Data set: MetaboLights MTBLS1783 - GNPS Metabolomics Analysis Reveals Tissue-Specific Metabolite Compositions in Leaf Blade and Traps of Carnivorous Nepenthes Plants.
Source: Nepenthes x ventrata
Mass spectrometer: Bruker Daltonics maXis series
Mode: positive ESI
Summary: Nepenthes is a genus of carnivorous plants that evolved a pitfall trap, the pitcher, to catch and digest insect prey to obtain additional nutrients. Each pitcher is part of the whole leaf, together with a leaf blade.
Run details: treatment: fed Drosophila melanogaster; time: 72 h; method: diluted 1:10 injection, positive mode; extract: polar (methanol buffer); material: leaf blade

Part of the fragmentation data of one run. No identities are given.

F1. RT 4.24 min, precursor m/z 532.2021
- 5-25%: 397.1809	372.1072	353.1234	317.1043	245.1064	216.0789	215.0677	192.0733	176.0448	173.0566	158.9971	133.0662	127.0349	116.1173	103.0424	99.0416	85.0273
- >60%: 191.0696

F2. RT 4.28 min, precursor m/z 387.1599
- 5-25%: 263.0663	168.0739	147.0446
- >60%: 387.1623

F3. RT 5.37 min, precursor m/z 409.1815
- 5-25%: 192.8870	191.9796	149.0957	145.9663	70.0642
- >60%: 409.1856

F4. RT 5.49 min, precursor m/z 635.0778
- 5-25%: 501.0457	500.0430	497.0610	484.0473	482.0336	363.0158	344.0412	342.0078	326.9926	319.0136	317.0104	314.9936	301.9886	234.9762	75.8926
- 25-60%: 483.0416
- >60%: 345.0027	343.9972

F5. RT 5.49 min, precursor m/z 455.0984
- 5-25%: 328.0694	324.1877	310.0596	301.0597	291.0784	243.0441	234.0359	231.0318	229.0237	227.0251	209.0101	203.0018	184.9915	174.0226	160.9932
- 25-60%: 319.0686	123.0440
- >60%: 139.0383

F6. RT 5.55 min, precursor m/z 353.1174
- <5%: 200.8605	175.0712
- 5-25%: 309.0553	192.0910	192.0719	176.0437	151.0404	125.0589	105.0674	71.0097
- >60%: 191.0696

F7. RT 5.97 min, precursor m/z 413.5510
- 5-25%: 368.0052	332.9742	272.9531	264.0745	258.9783	247.0595	245.0439	222.9724	216.9949	183.0137	152.0486	139.0390	135.0409	124.0479	81.0325
- 25-60%: 326.9948	123.0422
- >60%: 153.0190

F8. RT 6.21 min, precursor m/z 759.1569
- 5-25%: 759.1650	598.1109	441.0517	437.0478	436.0592	435.0501	417.0401	329.0188	317.0078	314.9919	305.0559	281.0156	260.9853
- 25-60%: 597.1110	341.0132	302.9937	272.9964
- >60%: 407.0439

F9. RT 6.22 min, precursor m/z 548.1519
- 5-25%: 409.0815	391.0697	374.1075	373.0904	372.1315	291.0690	265.0365	229.0160	227.1171	191.0723	182.0301	145.0492	97.0275	87.0411	85.0269	69.0346
- 25-60%: 247.0270
- >60%: 372.0960

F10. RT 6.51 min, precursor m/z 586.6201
- 5-25%: 517.1059	435.0949	364.0585	337.0696	309.0431	297.0355	289.0662	218.0535	179.0316	177.0530	172.1665	155.0204	139.0429	133.0649	127.0443	123.0432	97.0277
- >60%: 153.0187

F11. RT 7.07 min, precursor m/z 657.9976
- 5-25%: 656.0804	656.0105	597.1129	523.2924	393.0011	388.9462	387.9572	383.9665	374.9783	372.9874	304.0971	304.0605	282.9725	269.0472
- >60%: 658.0043

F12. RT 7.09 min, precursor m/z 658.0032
- 5-25%: 631.0072	630.0063	629.9783	628.9926	612.9936	602.0056	575.7728	530.0234	520.9843	390.9501	384.9821	374.9734	359.9695	336.9819	327.9622	305.3037	139.0374
- >60%: 658.0074

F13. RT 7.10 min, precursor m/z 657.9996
- 5-25%: 630.0025	628.9931	602.0158	517.0159	492.9867	477.9992	466.0114	388.9574	387.9558	384.9734	374.9820	371.9805	359.9569	358.9666	356.9703	137.0247	127.0411
- >60%: 658.0071

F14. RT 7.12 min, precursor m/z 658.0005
- <5%: 505.9940
- 5-25%: 656.0463	655.9963	630.0119	612.0033	411.1031	387.9887	386.8586	375.9811	374.9796	373.9829	357.9524	345.9951	327.9681	304.0570	274.9951	228.0404
- >60%: 658.0052

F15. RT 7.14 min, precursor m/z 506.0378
- 5-25%: 452.9794	428.9968	392.9917	389.9636	388.9631	386.9615	385.9865	374.0473	373.9689	356.9693	304.0618	257.0514	247.0597	137.0233	114.0383	113.0226
- 25-60%: 374.9813
- >60%: 303.0497

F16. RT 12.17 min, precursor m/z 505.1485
- <5%: 398.7878
- 5-25%: 345.1087	336.9949	330.0877	301.0709	300.0743	299.1128	151.0421	112.9567
- 25-60%: 344.1062
- >60%: 343.0946

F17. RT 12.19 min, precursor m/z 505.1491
- <5%: 345.1903	309.8406
- 5-25%: 505.1510	489.7260	345.1107	327.0747	139.0361
- 25-60%: 344.1041
- >60%: 343.0964

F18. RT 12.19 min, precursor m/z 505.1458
- <5%: 461.5283
- 5-25%: 505.1495	345.1055	342.1282	328.7933	316.1030	315.1042	273.0516	81.0311
- 25-60%: 344.1061
- >60%: 343.0942

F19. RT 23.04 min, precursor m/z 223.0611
- 5-25%: 208.0303	207.1836	191.0061	177.9554	164.9833	151.0275	137.0071	133.0103	122.9908	117.9338	105.0447	75.0248	73.0491	71.0512	63.0273	60.0425
- 25-60%: 209.0091
- >60%: 207.0325

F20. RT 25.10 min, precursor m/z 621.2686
- 5-25%: 593.2805	578.2410	562.2554	548.7391	535.2632	534.2569	505.2474	478.2437	476.2118	475.2052	474.1981	473.1929	447.2123	296.2932	205.0704
- 25-60%: 561.2542	533.2559
- >60%: 621.2736

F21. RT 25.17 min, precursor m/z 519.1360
- 5-25%: 503.1025	283.0281	265.0191	239.0911	221.0840	209.0097	207.0321	150.0443	148.0663	83.0861
- 25-60%: 415.0396	326.9637	299.0612	282.0516	167.0553	147.0631
- >60%: 281.0502	149.0434

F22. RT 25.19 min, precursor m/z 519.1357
- 5-25%: 415.0343	344.9814	283.0422	265.0199	239.0951	226.0403	225.0445	221.0810	207.0302
- 25-60%: 326.9680	282.0533	167.0567	149.0444	147.0643	91.0565
- >60%: 299.0636	281.0526	73.0470

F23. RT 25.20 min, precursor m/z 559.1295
- <5%: 540.3956	292.0819	291.1994	114.1130	80.0202
- 5-25%: 416.0662	375.1042	346.9353	258.1457	208.0261	200.1742	199.0065	177.0516	170.1108	144.9798	123.0831	95.0835
- >60%: 559.1330

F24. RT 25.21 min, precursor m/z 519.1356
- 5-25%: 503.1057	416.0435	344.9763	341.0159	300.0576	283.0304	223.0654	207.0313	149.0691	91.0572
- 25-60%: 415.0373	326.9643	299.0599	167.0553	149.0452	73.0466
- >60%: 281.0515	147.0652

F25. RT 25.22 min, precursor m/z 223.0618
- 5-25%: 209.0266	193.9906	183.9620	178.9627	175.9770	170.0326	168.9817	159.9422	151.0236	95.0606	83.0880	75.0265	73.0456	61.0336
- 25-60%: 191.0049	155.9749	133.0133
- >60%: 207.0313

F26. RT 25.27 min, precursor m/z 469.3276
- <5%: 446.1443	417.2208	399.8151	385.2838	358.2832	327.1454	324.9935	305.2790	291.1172	271.2440	270.2404	89.0581	57.0346
- 5-25%: 288.2586	283.1754	188.0406
- >60%: 469.3267	187.0364

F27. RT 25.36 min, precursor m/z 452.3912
- <5%: 171.1793	166.8905	135.0801	125.0548	104.9627	96.0892	94.0722	71.0854	68.0541	55.0555
- 5-25%: 450.3558	239.1492	169.0774	133.0832	121.0671	89.0594
- >60%: 168.0735	167.0693

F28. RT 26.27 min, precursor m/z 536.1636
- 5-25%: 519.1369	504.1096	342.0175	341.0130	328.9677	326.9672	300.0645	281.2951	207.0307	150.0470	91.0593
- 25-60%: 503.1089	299.0620	282.2780	282.0496	147.0659	73.0461
- >60%: 281.0512

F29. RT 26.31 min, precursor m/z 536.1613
- 5-25%: 505.1055	504.1137	503.1084	416.0436	345.9807	326.9636	301.0631	299.3049	299.0605	282.0493	281.2937	265.0189	221.0857
- 25-60%: 149.0442	147.0657	73.0470
- >60%: 282.2778	281.0505

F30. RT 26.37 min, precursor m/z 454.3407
- 5-25%: 452.3763	395.0190	296.2522	285.1852	247.1662	157.0951	152.0771	151.0755	125.1355	125.0194	117.0693	89.0597	83.0848	71.0870	69.0515	57.0703	45.0327
- >60%: 454.3433

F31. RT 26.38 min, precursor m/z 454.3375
- 5-25%: 452.2668	327.2069	300.2841	239.1468	227.0177	156.1017	151.0962	151.0760	145.0994	95.0863	89.0595	83.0841	71.0855	71.0481	67.0545	64.0152	58.0432
- >60%: 454.3437

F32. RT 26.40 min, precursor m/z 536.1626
- 5-25%: 520.1360	519.1360	505.1009	326.9623	301.0604	283.0471	282.0501	265.0220	221.0827	167.0557	91.0576
- 25-60%: 503.1061	299.0626	282.2785	149.0448	73.0467
- >60%: 281.0513	147.0645

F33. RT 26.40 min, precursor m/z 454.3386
- 5-25%: 306.2853	241.1566	240.1582	236.1556	181.9865	177.9039	169.1273	161.1392	160.9323	127.0924	90.0990	89.0609	83.0607	75.9108	71.0864	69.0449	46.9945
- >60%: 454.3423

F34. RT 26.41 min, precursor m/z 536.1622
- 5-25%: 519.1431	505.1062	415.0395	344.9763	326.9647	301.0591	300.0633	282.0505	266.9954	265.0207	167.0564
- 25-60%: 503.1081	149.0454	147.0658	73.0464
- >60%: 299.0623	282.2803	281.0513

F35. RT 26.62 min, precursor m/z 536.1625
- 5-25%: 504.1134	326.9679	300.0634	299.3037	283.0471	282.0547	225.0429	221.0826	149.0457	148.0661	91.0575
- 25-60%: 503.1079	415.0368	299.0608	147.0652
- >60%: 282.2775	281.0498	73.0467

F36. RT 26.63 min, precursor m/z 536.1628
- 5-25%: 519.1372	504.1120	503.1085	299.3059	283.2806	282.0500	281.2935	239.0950	225.0417	221.0864	167.0556	91.0565
- 25-60%: 299.0609	149.0463	147.0651	73.0472
- >60%: 282.2790	281.0509

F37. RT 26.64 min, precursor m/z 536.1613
- 5-25%: 536.1632	519.1370	505.1060	415.0466	326.9657	299.3107	282.0517	281.2938	265.0197	167.0536	150.0452
- 25-60%: 503.1043	299.0619	149.0435	147.0643	73.0465
- >60%: 282.2786	281.0511

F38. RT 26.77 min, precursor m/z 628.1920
- 5-25%: 445.1211	373.0966	297.0784	285.0081	282.0520	267.9948	91.0564	89.0574
- 25-60%: 372.1018	355.0699	299.0631	267.0002	225.0444	223.0644	207.0316	73.0469
- >60%: 371.1024	281.0494

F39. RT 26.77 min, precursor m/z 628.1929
- 5-25%: 447.1195	445.1186	373.0983	356.0689	299.0594	297.0798	285.0095	267.9982	225.0435	207.0303	149.0461
- 25-60%: 372.1019	355.0714	281.0516	266.9978	73.0468
- >60%: 371.1025	223.0634

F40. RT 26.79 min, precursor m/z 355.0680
- 5-25%: 338.8295	286.0054	260.0324	251.9674	250.9681	248.9850	222.7557	177.1672	117.0180	101.0440	93.0625	91.0045
- 25-60%: 285.0095	268.9769	266.9991	91.0566
- >60%: 355.0688	73.0464

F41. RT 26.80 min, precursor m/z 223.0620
- <5%: 182.9603	92.0613
- 5-25%: 209.0110	208.0323	169.0372	164.9881	162.9686	160.9521	151.0240	137.0084	135.0325	133.0154	118.9963	95.0593	75.0242	73.0463
- 25-60%: 191.0003
- >60%: 207.0319

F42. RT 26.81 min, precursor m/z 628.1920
- 5-25%: 446.1166	445.1199	373.0983	356.0714	299.0612	297.0806	285.0095	225.0435	224.0645	207.0322	91.0565
- 25-60%: 372.1019	355.0695	281.0517	266.9984	223.0643	73.0470
- >60%: 371.1003

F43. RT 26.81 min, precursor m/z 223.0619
- <5%: 149.0253	95.0578
- 5-25%: 209.0143	208.0325	207.1838	196.9798	171.0139	160.9560	155.9768	133.0139	119.9999	116.0013	115.0020	91.0566	75.0245	73.0469
- 25-60%: 191.0002
- >60%: 207.0325

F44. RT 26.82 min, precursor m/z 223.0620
- 5-25%: 209.0124	208.0339	196.9736	189.0214	178.9656	176.9859	169.0352	153.0028	151.0255	137.0096	133.0135	118.9982	93.0364	91.0563	73.0475	45.0164
- 25-60%: 191.0000
- >60%: 207.0325

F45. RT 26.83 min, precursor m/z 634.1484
- 5-25%: 433.0879	376.0977	375.0941	374.0976	371.0973	359.0622	356.0876	288.9997	288.0061	284.0487	283.0537	267.9989	225.0625	209.0280	148.0683	133.0854	73.0471
- >60%: 634.1489

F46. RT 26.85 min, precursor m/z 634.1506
- 5-25%: 450.1183	448.1214	374.0988	373.1027	371.1092	358.0668	357.0617	298.0836	287.0056	285.0459	282.0521	268.9948	226.0643	207.0295	141.0349	73.0463
- 25-60%: 225.0616
- >60%: 634.1517

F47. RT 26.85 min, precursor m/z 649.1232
- 5-25%: 647.4879	647.4621	607.9994	447.3185	391.2420	313.2666	281.2360	280.0827	219.0943	111.1153
- >60%: 649.1234

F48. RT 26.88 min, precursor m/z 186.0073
- 5-25%: 174.9965	172.9900	164.9925	163.9918	162.9906	129.9664	118.9685	116.9728	102.9571	84.9440	64.9277	59.9303	58.9423
- 25-60%: 128.9619	127.9732	126.9660	119.9771
- >60%: 117.9792

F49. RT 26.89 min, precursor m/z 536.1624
- 5-25%: 536.1675	519.1412	299.3053	282.0513	281.2949	228.0392	221.0939	149.0438	147.0671	133.0850	73.0455	72.9591
- 25-60%: 503.1086	415.0374	299.0626	265.0213
- >60%: 282.2782	281.0526

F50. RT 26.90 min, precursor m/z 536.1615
- 5-25%: 521.1392	503.1023	415.0338	300.0643	299.0602	297.0820	283.2798	283.0488	281.2951	281.0836	281.0487	207.0339	167.0583	149.0440	147.0634	73.0459	61.0745
- >60%: 282.2786

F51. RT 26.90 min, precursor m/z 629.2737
- 5-25%: 446.1215	373.0998	372.0992	371.1004	359.0295	357.0766	356.0684	355.0718	299.0602	286.0082	282.0544	281.0506	266.9971	225.0397	207.0328
- 25-60%: 223.0636	73.0469
- >60%: 629.2732

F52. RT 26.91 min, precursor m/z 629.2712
- <5%: 356.0634	297.0805	225.0432
- 5-25%: 447.1190	373.1008	372.1012	371.1022	355.0704	341.0234	299.0711	285.0061	281.0538	266.9971	223.0648	207.0332	91.0565	73.0465
- >60%: 629.2734

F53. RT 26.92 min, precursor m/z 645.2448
- 5-25%: 643.4615	628.4769	545.3539	459.2669	157.1410	149.0592	95.0856	57.0698	45.0335
- >60%: 645.2429

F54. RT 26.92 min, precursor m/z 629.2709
- <5%: 497.3654	373.1007	326.9654	299.0690	267.9988	266.9995	225.0413	149.0431	147.0628
- 5-25%: 445.1203	372.1038	371.1017	355.0677	281.0519	223.0637	207.0319	73.0458
- >60%: 629.2745

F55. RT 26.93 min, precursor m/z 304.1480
- 5-25%: 274.1342	260.1424	258.1258	249.1237	244.1270	238.1249	230.1305	214.0748	208.0968	207.0894	202.0996	201.0904	200.0849	194.0818	193.0768	192.0647	187.0816
- >60%: 237.1198

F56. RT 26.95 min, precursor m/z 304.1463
- <5%: 265.1350	260.1406	259.1272	249.1196	207.0937	199.0763	110.9336
- 5-25%: 274.1400	258.1287	238.1244	230.1300	208.0969	201.0892	200.0828	193.0768	180.0742
- 25-60%: 244.1270
- >60%: 237.1202

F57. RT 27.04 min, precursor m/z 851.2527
- 5-25%: 342.0193	341.0175	299.0619	297.0812	285.0080	282.0543	268.0050	266.9967	225.0430
- 25-60%: 445.1183	373.0969	372.1005	371.0999	357.0699	281.0501	223.0642
- >60%: 356.0736	355.0703

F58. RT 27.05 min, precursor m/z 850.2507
- 5-25%: 372.1003	359.0348	357.0660	299.0631	285.0046	268.9931	266.9979	225.0412	149.0657	147.0648
- 25-60%: 445.1174	373.1004	371.1000	356.0705	341.0173	281.0534	223.0613
- >60%: 355.0705

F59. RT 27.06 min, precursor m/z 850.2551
- 5-25%: 429.0870	373.0947	372.1040	359.0308	357.0687	341.0165	299.0629	297.0784	283.0518	266.9964	91.0568	73.0462
- 25-60%: 445.1195	371.1019	356.0708	281.0494	223.0634
- >60%: 355.0688

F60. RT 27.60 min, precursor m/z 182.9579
- 5-25%: 173.8965	159.9674	143.9559	136.9536	132.9754	132.9583	128.0075	100.8925	99.9714	98.9748	90.9482	83.9298	72.9282	45.0148
- 25-60%: 141.9577	131.9733	113.9653
- >60%: 97.9682
